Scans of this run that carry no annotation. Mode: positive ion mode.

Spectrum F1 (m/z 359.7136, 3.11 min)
89.0600 999
133.0852 567
351.1993 537
144.0767 464
188.1015 409
166.0891 399
210.1185 282
221.1370 268
196.0865 234
177.1097 207
232.1299 206
337.6778 190
277.0968 161
340.7136 161
181.0369 139
307.1752 139
189.0423 138
251.0770 133

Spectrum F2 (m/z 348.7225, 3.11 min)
89.0595 999
133.0855 699
177.1119 325
166.0893 210
102.0678 206
155.0993 196
221.1365 185
124.0811 179
144.0769 176
80.0549 175
340.2090 122
199.1237 96
120.0831 87
318.2083 86
210.1134 83
146.0904 71
347.1906 67
135.1171 47

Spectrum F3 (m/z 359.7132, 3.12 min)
89.0585 999
188.1007 724
133.0858 708
210.1145 680
144.0780 639
166.0896 585
221.1384 389
177.1118 367
351.2015 364
341.2116 275
277.0954 269
283.1800 243
145.0202 218
227.0986 199
337.1654 190
218.0953 177
181.0350 171
315.1614 171

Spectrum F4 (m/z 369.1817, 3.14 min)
369.1829 999
89.0601 80
133.0839 73
367.1981 64
189.0414 63
86.0949 59
144.0766 57
185.0629 50
349.0052 49
184.1091 44
107.0507 41
151.0656 40
181.0581 39
107.0854 37
124.0754 37
138.0285 37
239.1192 37
245.0651 36

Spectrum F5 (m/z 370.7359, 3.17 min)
89.0599 999
133.0854 742
177.1117 332
221.1360 229
166.0898 180
155.1001 147
199.1243 134
369.1830 114
362.2229 104
102.0662 92
188.1043 86
144.0766 85
265.1597 84
349.2010 82
243.1505 82
124.0818 76
80.0547 66
239.1476 52

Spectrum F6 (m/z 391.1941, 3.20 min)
391.1926 999
188.1011 124
388.6864 115
389.1771 93
103.0392 90
89.0603 70
177.1085 58
328.6766 58
389.2495 58
166.0914 57
235.1217 57
380.1948 55
85.0641 47
349.1693 47
358.0988 46
384.6878 46
90.0629 44
185.1087 44

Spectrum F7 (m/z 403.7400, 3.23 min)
89.0593 999
133.0851 758
166.0897 585
144.0779 485
188.1041 368
232.1284 332
395.2292 332
210.1158 280
177.1108 256
254.1398 154
221.1345 145
384.2325 131
395.7259 122
276.1542 114
392.7537 106
102.0660 97
199.1299 97
373.2208 89

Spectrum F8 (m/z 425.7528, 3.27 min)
133.0849 999
89.0597 939
417.2419 880
188.1020 609
166.0893 528
177.1102 430
232.1270 370
417.7412 362
210.1147 350
144.0763 247
254.1397 230
406.2510 182
221.1385 161
414.7632 119
276.1561 113
134.0880 93
406.7466 85
90.0637 75

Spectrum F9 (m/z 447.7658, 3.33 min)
133.0854 999
89.0589 743
439.2526 733
210.1156 503
177.1120 471
188.1017 342
166.0909 325
254.1418 272
232.1280 263
144.0765 245
439.7503 174
428.2666 171
221.1416 129
276.1557 123
265.1689 105
122.0650 83
208.1353 83
233.0671 83

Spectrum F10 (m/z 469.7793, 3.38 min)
89.0598 999
461.2691 671
133.0851 597
177.1098 429
188.1010 407
232.1308 380
210.1144 371
461.7675 338
221.1393 192
254.1416 183
265.1657 176
144.0765 171
458.7956 170
450.2717 169
166.0903 135
124.0792 111
155.1001 106
467.1483 103

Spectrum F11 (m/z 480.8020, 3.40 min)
89.0596 999
133.0858 858
177.1111 603
479.2439 406
166.0893 277
188.1029 269
221.1375 215
144.0770 200
254.1419 130
199.1260 119
102.0676 102
232.1286 100
210.1161 96
155.0988 86
124.0781 86
265.1649 80
146.0927 67
283.1769 66

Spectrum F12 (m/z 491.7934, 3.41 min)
89.0595 999
133.0859 810
177.1102 432
188.1013 361
483.2787 359
210.1152 282
232.1299 279
483.7820 252
481.3055 213
221.1377 189
484.2804 169
480.8070 160
254.1431 148
166.0892 140
276.1561 127
144.0781 127
87.0452 99
243.1506 86

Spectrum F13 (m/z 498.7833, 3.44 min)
89.0606 999
133.0855 833
177.1113 556
490.2663 514
195.0932 438
210.1172 327
103.0372 290
239.1208 258
188.1014 256
232.1324 224
166.0888 219
498.7813 208
254.1409 192
221.1365 166
276.1549 155
144.0774 153
190.0694 148
298.1695 145

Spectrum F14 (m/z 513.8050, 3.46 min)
133.0851 999
89.0595 989
210.1151 539
177.1113 502
505.2982 490
254.1428 420
513.8011 413
505.7925 361
232.1295 345
188.1003 307
166.0899 291
144.0769 255
221.1343 220
494.2924 214
134.0903 196
276.1570 164
506.2931 155
502.8148 150

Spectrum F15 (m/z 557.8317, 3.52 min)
133.0850 999
89.0594 720
549.3159 693
557.8295 659
177.1111 465
549.8234 325
188.1018 307
254.1413 246
232.1295 244
546.8417 204
550.3190 184
166.0879 155
276.1577 140
134.0904 123
221.1415 123
547.3338 121
555.8539 121
527.3138 111

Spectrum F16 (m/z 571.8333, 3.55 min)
133.0850 999
89.0601 632
177.1109 407
210.1167 298
232.1289 259
221.1373 240
188.1023 223
166.0910 192
254.1450 145
199.1265 117
265.1635 114
144.0747 108
124.0817 103
571.8386 102
569.3585 86
298.1688 82
131.0695 82
134.0886 80

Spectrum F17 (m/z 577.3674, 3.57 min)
89.0586 999
133.0835 913
571.3346 696
577.3688 627
177.1100 612
571.8408 566
568.8563 509
221.1395 364
574.2842 313
569.3579 295
302.1476 277
295.6898 260
575.2849 260
560.3512 250
166.0898 224
569.8593 222
232.1321 163
254.1443 153

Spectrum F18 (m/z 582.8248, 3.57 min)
582.8237 999
89.0597 464
579.8456 383
133.0848 314
571.3334 307
580.3440 169
572.3354 147
177.1118 140
571.8407 128
166.0899 121
580.8495 121
254.1414 93
579.3098 84
188.1025 82
221.1400 70
276.1551 59
210.1145 58
144.0762 53

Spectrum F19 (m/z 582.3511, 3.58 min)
133.0856 999
89.0594 863
177.1107 640
579.8466 312
221.1378 291
571.3353 278
580.3470 255
199.1254 250
571.8325 222
155.0995 177
579.3192 142
80.0560 130
265.1642 128
124.0817 124
87.0449 117
134.0877 112
243.1496 96
232.1281 92

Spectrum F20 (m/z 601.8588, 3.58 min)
601.8588 999
89.0594 923
133.0848 826
593.3446 426
599.8923 367
177.1117 331
590.8740 319
599.3853 301
591.3693 295
593.8481 223
254.1412 197
144.0771 189
276.1566 170
232.1302 162
594.3475 158
166.0885 124
221.1402 124
582.3604 114

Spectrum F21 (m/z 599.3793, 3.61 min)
133.0848 999
89.0607 924
177.1121 606
596.2985 583
593.3431 328
596.8098 307
590.8656 297
188.1040 268
593.8452 255
254.1428 251
276.1569 240
103.0373 215
591.3766 211
232.1283 207
599.3851 186
144.0766 169
147.0636 146
237.1190 136

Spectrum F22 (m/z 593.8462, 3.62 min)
133.0845 999
89.0601 715
177.1100 469
221.1395 322
166.0941 200
102.0668 198
188.1013 197
287.1746 144
265.1714 142
178.1133 120
591.2950 118
144.0763 114
210.1145 107
353.2144 107
327.1726 97
591.3902 97
103.0375 95
254.1401 80

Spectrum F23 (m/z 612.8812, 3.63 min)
133.0847 999
89.0592 752
611.3256 590
177.1109 581
166.0907 263
221.1381 219
188.1055 215
124.0794 187
243.1511 183
612.8853 175
232.1288 164
265.1649 161
102.0678 139
199.1230 119
609.8550 118
87.0458 111
276.1560 110
254.1413 104

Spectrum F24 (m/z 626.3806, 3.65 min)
623.0331 999
133.0849 680
177.1112 484
89.0590 474
221.1378 294
624.0302 264
623.8732 195
265.1640 162
199.1253 159
155.0982 129
243.1513 122
624.3708 119
124.0808 80
541.0028 78
131.0696 63
309.1910 62
134.0884 57
80.0532 56

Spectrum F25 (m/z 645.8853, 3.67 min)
645.8855 999
133.0851 618
89.0606 526
177.1115 358
637.3695 323
643.4092 265
634.8942 252
643.9044 241
221.1376 220
637.8737 175
635.3904 169
644.0181 134
188.0991 97
243.1507 92
635.8948 86
87.0451 84
638.3588 66
210.1152 65

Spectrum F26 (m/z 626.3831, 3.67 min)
623.0314 999
133.0855 262
624.0368 234
177.1110 229
89.0600 213
221.1383 120
559.0185 85
331.9517 69
541.0071 66
80.0549 62
134.0889 62
291.9378 62
199.1257 56
245.9358 52
155.0991 48
243.1529 44
102.0686 43
265.1653 43

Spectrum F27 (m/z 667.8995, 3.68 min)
667.8986 999
133.0840 390
665.4230 333
177.1109 309
656.9084 234
659.3792 233
659.8917 200
665.9133 175
89.0606 174
87.0446 168
232.1291 123
166.0885 117
657.4091 102
254.1416 99
221.1336 98
188.1028 86
276.1528 85
660.3898 84

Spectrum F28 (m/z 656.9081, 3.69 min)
133.0848 999
177.1108 597
89.0597 507
655.3582 400
243.1506 221
656.9093 204
221.1359 184
131.0696 178
144.0785 175
648.9028 144
265.1646 133
134.0909 127
653.3772 119
210.1160 106
80.0540 103
232.1315 100
178.1150 93
188.1030 93

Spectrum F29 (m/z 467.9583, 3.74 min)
133.0845 999
89.0598 944
177.1124 618
188.1047 352
166.0906 322
221.1360 317
102.0685 287
146.0939 263
144.0764 229
124.0786 218
155.0982 158
243.1517 130
199.1255 123
131.0714 120
265.1684 111
80.0541 87
175.0940 84
164.1024 82

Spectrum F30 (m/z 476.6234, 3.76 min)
133.0848 999
89.0593 945
177.1129 527
124.0798 292
221.1371 169
155.0989 156
102.0668 134
199.1236 133
146.0945 109
80.0545 99
166.0943 99
131.0681 95
87.0427 91
90.0626 67
175.0959 64
276.1564 48
190.1184 45
188.1093 44

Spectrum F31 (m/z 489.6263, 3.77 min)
133.0852 999
89.0598 615
177.1119 516
102.0684 313
146.0929 258
166.0918 219
144.0774 203
199.1272 149
221.1368 143
124.0798 137
210.1162 124
87.0425 83
188.1046 77
265.1642 77
142.0892 72
178.1174 72
254.1492 70
190.1169 62

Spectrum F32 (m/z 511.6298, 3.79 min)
89.0596 999
133.0850 979
188.1029 447
232.1296 392
177.1098 340
166.0879 280
265.1475 208
210.1140 204
144.0754 181
221.1375 153
146.0902 148
287.1609 148
222.0899 144
236.1093 142
175.0959 135
155.0942 132
309.1704 130
323.8437 125

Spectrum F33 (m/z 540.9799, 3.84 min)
133.0847 999
89.0595 737
254.1370 423
177.1093 403
166.0917 375
221.1391 358
533.6624 322
188.0981 288
309.1837 223
199.1238 219
210.1147 214
232.1282 180
535.2981 170
539.3112 166
342.7031 132
144.0773 130
263.1343 125
155.0977 122

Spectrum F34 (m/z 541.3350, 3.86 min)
89.0595 999
133.0848 856
177.1131 726
221.1382 525
199.1231 377
124.0797 328
210.1151 222
146.0923 217
102.0684 200
166.0873 192
144.0776 160
254.1446 130
232.1300 124
243.1493 113
222.1465 111
131.0653 108
190.1166 99
80.0549 98

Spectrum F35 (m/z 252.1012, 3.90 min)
158.0585 999
252.1011 697
130.0624 103
159.0611 75
234.0947 38
227.9991 31
240.1124 28
146.0626 27
195.0345 26
235.1929 25
107.0495 22
241.1310 22
250.1880 21
85.0651 20
212.0604 17
128.0458 15
235.0914 13

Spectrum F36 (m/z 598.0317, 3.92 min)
133.0858 999
89.0583 619
177.1129 450
188.1062 242
146.0935 237
221.1471 226
80.0548 177
210.1144 172
133.0633 169
592.3517 169
144.0750 164
175.0923 127
131.0689 125
155.0996 120
529.1719 112
592.7286 112
239.1486 109
595.3409 107

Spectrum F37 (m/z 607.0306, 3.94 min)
177.1119 999
133.0844 991
358.1750 441
89.0587 411
166.0892 323
210.1151 310
359.1800 303
254.1401 214
221.1417 202
128.9268 192
199.1214 159
243.1488 154
134.0897 141
605.3191 136
295.1100 134
188.0973 129
288.1533 126
235.1156 116

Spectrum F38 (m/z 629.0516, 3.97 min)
133.0858 999
89.0604 951
124.0789 452
177.1114 407
102.0679 274
155.0996 264
514.7626 200
210.1171 197
625.3811 178
254.1409 162
621.7147 162
629.0480 162
243.1384 156
103.0400 153
117.0907 153
232.1270 150
144.0783 146
341.3647 146

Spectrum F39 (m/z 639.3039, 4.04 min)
639.2985 999
301.1516 565
429.1662 366
431.1803 304
329.1506 205
177.1096 141
243.1543 130
312.1361 118
430.1638 105
209.1279 89
328.1366 85
330.1446 80
480.2340 80
271.1493 76
339.1605 72
413.1629 72
303.1629 69
307.0596 67

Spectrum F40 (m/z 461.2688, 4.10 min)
461.2710 999
389.2468 360
384.1934 106
426.2839 106
441.2592 106
133.0861 97
178.1209 78
362.6950 78
390.2542 78
173.0597 76
459.1601 76
181.0580 74
81.0661 72
193.0963 72
232.9158 72
131.0416 69
166.9809 69
445.3210 67

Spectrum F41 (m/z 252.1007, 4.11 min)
146.0600 999
252.1004 859
107.0484 798
118.0662 204
108.0534 117
147.0647 95
179.1090 28
123.1161 23
140.0112 23
228.9062 23
115.9629 21
162.1336 21
197.0255 21
119.0143 21
149.0095 21
176.0947 21
193.0878 21
222.1127 20

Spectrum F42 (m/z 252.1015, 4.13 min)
146.0583 999
107.0480 812
252.1007 550
147.0609 230
108.0505 111
223.9406 88
182.0524 82
118.0614 68
191.1065 68
148.1108 47
218.1036 47
149.9830 43
230.9448 41
239.0546 39
109.9524 37

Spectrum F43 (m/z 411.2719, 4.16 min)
411.2690 999
351.2529 175
393.2554 122
409.2591 122
293.2215 100
351.1771 80
409.1721 71
164.1558 67
237.1255 65
236.0940 61
194.0563 57
277.1087 57
133.0814 55
353.1410 55
167.0705 51
291.2000 51
398.9929 51
197.1584 49

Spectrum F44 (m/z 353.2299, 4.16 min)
353.2284 999
135.1185 127
156.0909 127
129.0643 114
208.1049 111
296.1612 108
161.1321 103
173.1413 103
136.0764 97
139.0762 97
145.1034 97
219.1123 97
177.1315 87
147.0818 81
181.1183 81
181.0164 76
319.1847 76
79.0474 73

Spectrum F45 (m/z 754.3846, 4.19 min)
754.3771 999
370.1749 352
343.1608 233
591.3080 205
727.4316 177
297.1486 152
513.2849 146
344.1786 140
148.0699 137
358.1765 118
192.0822 115
506.2365 115
549.3224 112
213.1426 106
463.2471 106
301.1560 103
517.3054 103
475.1743 100

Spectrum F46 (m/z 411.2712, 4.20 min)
411.2723 999
394.2606 57
393.2596 53
375.2174 44
360.9821 37
123.0237 36
409.2373 36
154.1178 35
408.3328 34
367.1842 31
127.0710 30
214.1111 30
231.1133 30
121.0958 29
209.1318 29
260.9864 29
126.0525 28
321.0322 28

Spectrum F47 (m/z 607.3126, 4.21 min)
291.1678 999
166.0866 981
607.3165 865
148.0744 490
292.1748 327
133.0827 232
604.3132 219
357.1441 182
605.3091 179
482.2260 135
167.0904 114
273.1588 100
231.1502 90
293.1747 87
149.0792 69
480.2222 66
89.0571 62
177.1149 61

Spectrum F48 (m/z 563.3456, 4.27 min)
563.3438 999
133.0799 107
221.7718 99
551.0773 96
221.1368 84
197.1137 68
180.0972 65
561.3438 65
123.1174 62
131.0743 60
163.0146 57
254.1493 57
117.0736 53
166.0856 50
405.1686 50
201.1160 48
455.2210 47
257.1658 45

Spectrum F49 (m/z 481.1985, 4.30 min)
481.1954 999
133.1012 60
182.0836 59
183.1396 59
129.1310 51
479.2890 47
89.0544 45
275.1426 41
349.1499 41
104.1026 39
155.0580 39
313.2859 39
316.1935 39
361.1974 39
464.1743 39
131.0686 38
168.1048 37
221.1412 37

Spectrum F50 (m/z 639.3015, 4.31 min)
639.3032 999
301.1533 600
429.1640 328
516.2336 227
431.1835 201
413.1650 172
89.0590 142
637.2852 94
232.1324 87
302.1626 81
430.1654 76
518.2397 74
414.1689 72
221.1350 69
257.1233 67
431.1431 67
284.1477 66
285.1210 66

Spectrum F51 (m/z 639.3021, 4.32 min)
639.3052 999
429.1645 270
301.1539 243
431.1796 212
430.1681 145
637.2852 106
328.1397 104
243.1493 100
133.0845 98
516.2335 96
89.0594 91
413.1683 91
329.1513 89
275.1361 65
432.1801 62
221.1375 58
229.1351 57
353.1495 57

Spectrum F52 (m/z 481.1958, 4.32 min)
481.1964 999
299.1381 121
333.1252 106
301.1499 94
229.1324 90
300.1430 80
193.0511 78
408.1583 76
287.1418 69
463.1726 58
227.1181 57
306.0926 51
133.0729 47
357.2277 47
283.1241 44
360.1294 44
138.0876 42
198.1242 42

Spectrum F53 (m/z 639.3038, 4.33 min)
639.3041 999
301.1537 296
429.1628 256
516.2343 146
431.1795 143
329.1537 103
636.3032 102
221.1376 83
328.1380 79
177.1154 65
243.1491 65
155.0980 62
89.0613 58
430.1706 55
302.1487 51
195.1212 51
133.0799 48
386.1726 47

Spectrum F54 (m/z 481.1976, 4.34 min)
481.1965 999
273.1171 149
299.1326 133
300.1410 116
334.1332 100
177.1279 95
289.1514 95
463.2101 91
188.0711 88
150.0512 86
212.0736 84
327.0993 77
436.9868 77
438.1738 75
196.0716 72
271.1511 72
407.1472 72
433.4976 72

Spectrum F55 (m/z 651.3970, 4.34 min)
651.3928 999
89.0591 278
177.1117 171
649.3168 112
649.2453 107
133.0856 102
496.3001 90
144.0793 88
265.1690 86
440.1455 81
455.9242 81
619.3880 81
127.1097 78
273.0520 78
129.0882 76
303.1921 74
519.1743 74
102.0691 71

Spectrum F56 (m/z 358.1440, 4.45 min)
358.1432 999
252.1012 979
158.0601 688
107.0490 282
247.1675 187
253.1024 178
149.1357 157
147.1175 151
159.0639 122
275.2028 121
216.1800 109
215.1772 103
261.1804 103
201.1586 90
175.1465 88
264.0990 79
159.1154 75
187.1435 75

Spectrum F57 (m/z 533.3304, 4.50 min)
533.3275 999
123.1184 154
280.1472 133
469.3096 98
117.0901 93
138.0507 88
215.1855 85
463.0921 82
497.2678 82
514.2432 82
530.3286 82
177.1122 77
207.7736 74
129.0544 72
481.7989 72
145.0917 69
185.0974 69
240.0973 69

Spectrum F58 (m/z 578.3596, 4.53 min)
578.3568 999
102.0696 476
427.7026 264
164.9206 217
530.8171 207
121.1031 202
183.1283 197
221.1507 197
537.2444 192
389.1560 186
89.0642 176
159.0897 166
223.1367 166
401.0666 166
521.3283 166
133.0790 160
231.1220 160
281.2093 160

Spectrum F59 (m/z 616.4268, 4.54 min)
616.4309 999
245.9341 439
540.0030 397
331.9498 386
177.1105 304
269.9363 301
290.9260 292
270.9182 243
211.1666 235
476.0038 215
477.9876 215
247.9261 207
413.9764 207
243.9392 201
393.9671 193
206.9707 188
246.9208 188
267.9398 177

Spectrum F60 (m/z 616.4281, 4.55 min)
616.4282 999
540.0030 633
245.9389 532
269.9364 456
331.9531 425
89.0601 422
558.0194 401
274.9295 332
228.9101 280
289.9394 273
247.9392 249
229.9204 239
371.9670 221
221.9328 211
393.9704 211
476.0063 197
290.9286 190
133.0867 187

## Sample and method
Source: Homo sapiens
MS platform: maXis
Study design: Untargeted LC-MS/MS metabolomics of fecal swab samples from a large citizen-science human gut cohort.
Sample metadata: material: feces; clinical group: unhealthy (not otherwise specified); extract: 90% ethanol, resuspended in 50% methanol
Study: AmericanGut3K dataset
MassIVE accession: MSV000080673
